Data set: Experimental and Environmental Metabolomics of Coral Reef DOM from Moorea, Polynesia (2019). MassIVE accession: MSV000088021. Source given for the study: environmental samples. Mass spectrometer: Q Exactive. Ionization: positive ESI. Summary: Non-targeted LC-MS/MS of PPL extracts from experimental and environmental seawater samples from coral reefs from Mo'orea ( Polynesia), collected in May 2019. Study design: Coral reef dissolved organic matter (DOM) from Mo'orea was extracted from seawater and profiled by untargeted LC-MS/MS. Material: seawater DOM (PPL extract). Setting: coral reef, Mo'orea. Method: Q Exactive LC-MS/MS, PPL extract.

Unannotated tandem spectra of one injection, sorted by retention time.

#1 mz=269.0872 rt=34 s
132.045 5
143.055 14
161.066 7
171.050 14
187.045 23
195.087 7
197.102 13
204.968 8
205.056 14
213.097 5
215.040 14
222.979 36
230.969 22
233.051 7
240.953 46
241.092 19
248.980 13
258.964 100
259.103 13
269.087 50

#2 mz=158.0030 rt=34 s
78.997 19
97.008 51
106.992 93
125.003 100

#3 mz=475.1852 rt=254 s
147.033 14
165.044 5
185.012 6
203.023 11
257.070 77
275.080 100
475.186 24

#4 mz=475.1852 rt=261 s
147.033 15
165.044 5
185.012 6
203.023 11
257.070 79
275.080 100
475.186 29

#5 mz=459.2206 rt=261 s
195.087 6
213.097 26
215.113 7
241.106 100
259.103 93

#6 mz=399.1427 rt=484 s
141.022 4
159.033 5
185.012 19
199.028 13
203.023 20
217.039 100
235.049 32
239.060 7
257.070 29
271.085 8
275.080 11
289.096 9
381.122 9

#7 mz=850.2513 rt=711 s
91.057 73
149.045 15
167.056 21
223.064 23
225.043 23
227.022 6
239.095 7
268.979 17
281.051 12
283.031 5
285.010 64
297.083 5
299.062 66
303.021 9
341.018 6
342.997 5
344.977 5
355.070 100
359.029 53
371.102 20
373.081 11
429.089 18
445.120 4

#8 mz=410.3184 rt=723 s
227.107 12
283.170 34
298.193 9
339.232 100
354.256 46
395.295 61
410.318 59

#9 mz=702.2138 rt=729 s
91.057 77
149.045 16
167.056 24
223.064 44
225.043 34
227.022 8
268.979 17
281.051 11
283.031 6
285.010 63
297.084 9
299.062 72
303.021 9
341.019 7
342.998 7
355.070 100
359.029 65
371.102 29
373.081 12
429.089 31
445.120 7

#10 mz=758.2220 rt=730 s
91.058 35
149.045 26
167.056 30
221.085 11
225.043 21
227.022 5
239.095 24
281.051 15
283.031 6
285.010 10
299.062 100
344.977 16
355.071 12
359.029 37
415.037 11
429.089 9
503.107 6

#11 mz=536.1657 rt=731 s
91.058 13
149.045 22
167.056 28
223.064 4
225.043 5
239.095 8
281.051 17
283.031 9
299.062 100
344.977 17
359.029 8
415.038 12

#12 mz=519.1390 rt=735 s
91.058 21
149.045 22
167.056 31
225.043 7
239.096 7
281.051 14
283.031 12
299.062 100
344.977 20
359.029 8
415.037 9

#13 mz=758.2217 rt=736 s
91.057 31
149.045 23
167.056 31
221.085 11
225.043 19
227.023 4
239.095 24
281.051 16
283.031 6
285.010 9
299.062 100
341.018 5
342.997 4
344.977 16
355.070 15
359.029 38
415.038 14
429.089 12
503.107 6

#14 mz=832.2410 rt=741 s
91.057 59
149.045 23
167.055 34
221.085 20
225.043 28
227.023 5
239.095 52
268.979 7
281.052 14
285.010 32
299.062 80
344.976 17
355.070 100
359.028 19
373.081 10
415.036 10
418.995 8
429.088 8

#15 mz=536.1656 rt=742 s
91.057 13
149.045 19
167.056 26
221.085 4
223.063 5
225.043 5
239.095 8
281.051 16
283.031 5
299.062 100
344.977 15
359.029 9
415.037 13

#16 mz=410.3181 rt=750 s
283.169 17
339.232 100
354.256 53
395.295 61
410.319 73
